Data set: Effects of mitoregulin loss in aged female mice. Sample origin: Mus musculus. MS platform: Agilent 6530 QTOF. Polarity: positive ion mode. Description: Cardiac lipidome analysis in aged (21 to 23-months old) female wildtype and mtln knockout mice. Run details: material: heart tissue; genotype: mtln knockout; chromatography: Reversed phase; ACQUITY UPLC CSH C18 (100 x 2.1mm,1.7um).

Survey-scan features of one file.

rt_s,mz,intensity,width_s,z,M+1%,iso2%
466,765.571,5.9e3,4,-,-,-
466,801.086,4.9e3,5,2,102,-
466,1567.164,4.6e3,6,-,-,-
466,975.715,3.6e3,6,1,57,-
466,288.290,3.4e3,9,-,-,-
466,534.393,2.7e3,4,3,83,-
466,1583.151,2.0e3,4,-,-,-
467,820.599,2.0e4,10,-,-,-
467,753.578,1.6e4,5,1,36,-
467,1575.129,8.4e3,4,1,54,26
468,1544.149,1.2e4,6,1,95,-
468,1526.119,8.7e3,6,1,94,51
468,1550.155,4.0e3,6,1,63,-
468,930.606,2.4e3,5,1,65,-
469,1626.145,2.1e4,10,1,101,-
469,1644.190,1.9e4,6,1,110,-
469,682.541,1.5e4,6,1,56,13
469,1625.150,3.6e3,6,-,-,-
471,812.963,2.6e4,8,-,-,-
471,1606.133,2.0e4,9,-,-,-
471,894.676,6.0e3,11,1,37,-
471,209.253,4.7e3,5,-,-,-
471,121.195,1.9e3,6,-,-,-
471,794.910,2.5e4,7,-,-,-
471,117.256,9.1e3,5,-,-,-
471,117.359,8.2e3,5,-,-,-
471,117.463,6.7e3,6,-,-,-
471,119.118,5.5e3,5,-,-,-
471,119.221,4.9e3,6,-,-,-
471,117.566,4.5e3,4,-,-,-
471,117.050,4.3e3,5,-,-,-
471,119.014,4.0e3,6,-,-,-
471,119.324,3.8e3,6,-,-,-
471,209.511,3.2e3,5,-,-,-
471,208.995,3.2e3,4,-,-,-
471,119.427,3.2e3,6,-,-,-
471,209.381,2.9e3,4,-,-,-
471,117.669,2.8e3,6,-,-,-
471,651.535,2.7e3,9,1,56,-
471,118.911,2.6e3,6,-,-,-
